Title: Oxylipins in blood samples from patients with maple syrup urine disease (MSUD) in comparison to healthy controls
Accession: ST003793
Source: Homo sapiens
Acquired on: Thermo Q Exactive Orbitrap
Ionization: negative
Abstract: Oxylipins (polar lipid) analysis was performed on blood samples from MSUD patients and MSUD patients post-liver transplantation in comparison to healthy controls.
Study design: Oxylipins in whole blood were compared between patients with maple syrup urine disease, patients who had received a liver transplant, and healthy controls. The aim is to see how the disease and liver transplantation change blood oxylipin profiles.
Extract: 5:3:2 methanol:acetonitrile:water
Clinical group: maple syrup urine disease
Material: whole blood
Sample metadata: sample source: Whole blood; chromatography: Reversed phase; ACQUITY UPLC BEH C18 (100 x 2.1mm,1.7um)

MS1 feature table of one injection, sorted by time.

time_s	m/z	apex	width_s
218	309.208	2.1e5	3
218	195.138	1.8e5	4
218	283.109	9.7e4	3
218	180.859	9.0e4	145
218	237.150	6.7e4	7
219	321.148	1.2e5	3
219	604.329	1.1e5	3
219	349.202	1.9e5	3
219	435.276	6.2e4	2
219	309.171	5.5e4	3
220	671.273	1.2e5	5
221	407.281	5.8e4	2
221	449.150	4.3e5	2
221	516.295	2.5e5	2
221	565.302	2.5e5	3
221	301.121	9.0e4	4
221	283.146	6.2e4	3
222	346.177	1.5e5	2
222	511.234	1.4e5	11
222	300.200	9.2e4	2
222	371.173	4.6e5	2
222	328.167	4.1e5	2
222	295.192	1.4e5	3
222	589.301	8.6e4	2
222	269.176	6.9e4	9
222	439.161	6.7e4	2
223	227.165	4.1e5	5
223	265.144	1.9e5	4
223	419.206	1.5e5	2
223	375.218	8.6e4	7
223	495.279	6.0e4	3
223	469.365	6.0e4	2
223	143.107	3.1e5	3
223	578.310	1.2e5	4
223	580.326	3.0e5	3
223	361.164	2.8e5	3
223	167.143	7.7e4	3
224	236.105	3.8e5	3
224	221.154	2.9e5	3
224	279.121	1.9e5	3
224	220.146	1.0e5	3
224	411.239	1.8e5	3
224	227.129	1.4e5	3
224	430.296	1.6e5	2
224	128.009	9.6e4	165
224	594.224	9.4e4	2
224	597.236	5.7e4	3
225	412.967	5.3e5	3
225	475.198	3.5e5	5
225	421.187	1.9e5	92
225	604.328	1.5e5	4
225	429.250	1.4e5	10
225	403.211	8.5e4	6
225	315.137	8.1e4	3
225	257.176	5.0e5	2
225	490.258	1.1e5	4
225	395.208	8.1e4	6
226	187.133	5.3e5	3
226	283.111	3.8e5	3
226	492.274	3.0e5	3
226	328.162	1.5e5	3
226	297.125	1.2e5	2
226	426.266	1.6e5	2
226	333.207	1.3e5	7
226	377.234	9.4e4	14
226	431.317	9.3e4	2
226	514.258	2.0e5	2
226	560.300	9.2e4	15
226	455.248	7.9e4	3
226	381.227	5.7e4	4
227	381.265	1.1e5	7
227	343.213	1.4e5	2
227	155.107	8.6e4	3
227	395.244	5.9e4	3
228	353.234	4.1e5	5
228	532.268	3.7e5	6
228	253.145	2.8e5	4
228	323.163	1.7e5	3
228	671.273	1.4e5	2
228	560.263	1.0e5	5
228	552.239	9.9e4	4
228	655.149	6.7e4	2
228	391.286	6.0e4	3
228	576.258	5.6e4	7
228	639.246	5.3e4	4
228	516.273	3.7e5	2
228	516.294	1.0e5	2
228	578.310	9.2e4	3
228	357.265	7.9e4	4
228	225.186	6.8e4	2
229	431.140	3.6e5	2
229	159.975	3.2e5	216
229	209.118	2.9e5	3
229	248.960	1.3e5	88
229	327.135	7.4e4	3
229	297.207	7.3e4	7
229	549.269	7.0e4	2
229	143.010	6.7e4	204
229	357.146	5.7e4	2
229	197.118	3.2e5	2
230	449.174	4.2e5	8
230	243.196	1.2e5	4
230	181.123	1.2e5	3
230	413.197	8.8e4	5
230	213.149	3.5e5	3
230	476.242	1.1e5	5
230	474.226	9.6e4	3
230	302.216	6.2e4	2
230	255.197	3.8e5	3
230	549.307	2.1e5	2
230	201.149	1.0e5	8
230	453.243	9.1e4	2
230	337.239	8.5e4	6
230	345.211	5.5e4	2
231	223.134	4.8e5	2
231	289.106	3.5e5	2
231	335.112	2.9e5	2
231	279.121	1.5e5	3
231	357.094	1.4e5	2
231	540.273	9.4e4	6
231	297.171	8.5e4	2
231	351.076	7.2e4	2
231	179.143	6.6e4	3
231	167.143	4.8e5	3
231	351.218	3.8e5	4
231	463.166	1.8e5	4
231	241.144	1.4e5	5
231	247.134	7.3e4	3
231	335.099	6.3e4	2
232	494.289	1.3e5	3
232	507.156	1.5e5	2
232	435.275	1.1e5	2
232	297.125	9.2e4	2
232	389.270	8.5e4	2
232	556.269	6.1e4	3
233	225.149	1.6e5	4
233	347.163	1.1e5	2
233	604.326	9.2e4	3
233	421.156	5.2e5	2
233	476.279	1.6e5	3
234	379.210	4.6e5	5
234	560.263	9.5e4	5
234	447.198	7.5e4	5
234	241.072	1.8e5	26
234	509.336	1.2e5	2
234	379.249	1.2e5	16
234	266.176	7.5e4	2
234	200.858	6.5e4	40
235	516.273	4.8e5	3
235	167.107	3.6e5	3
235	241.181	1.2e5	15
235	357.183	7.5e4	2
235	584.261	5.8e4	3
235	235.095	5.4e4	2
235	249.149	2.0e5	3
235	349.203	1.2e5	3
235	314.242	7.4e4	17
235	474.880	6.5e4	3
235	371.281	6.4e4	7
235	476.877	5.3e4	2
236	266.104	1.7e5	3
236	271.192	2.3e5	3
236	328.232	7.5e4	3
236	279.197	6.9e4	2
237	597.194	1.2e5	3
237	283.192	1.2e5	4
237	591.177	8.2e4	2
237	575.199	5.8e4	2
237	582.342	7.6e4	2
237	293.212	1.5e5	3
237	249.186	7.8e4	3
237	480.310	7.1e4	2
237	307.192	7.0e4	5
237	389.270	6.7e4	3
237	611.252	6.7e4	4
238	476.278	1.0e5	3
238	363.254	8.7e4	3
238	309.207	2.9e5	5
238	227.201	1.7e5	2
238	416.302	1.7e5	2
238	484.289	7.2e4	2
238	263.129	6.9e4	4
238	285.207	2.1e5	3
238	323.223	9.8e4	6
238	359.223	6.6e4	11
238	361.214	6.3e4	2
238	562.277	5.8e4	3
239	494.289	4.5e5	2
239	478.294	4.3e5	4
239	462.964	9.4e4	3
239	418.974	5.5e4	3
239	538.279	8.8e4	4
240	492.274	1.9e5	4
240	225.110	1.5e5	2
240	411.203	1.5e5	2
240	235.134	8.3e4	3
240	325.239	5.9e4	4
241	463.307	2.9e5	2
241	169.122	1.7e5	3
241	297.047	1.7e5	2
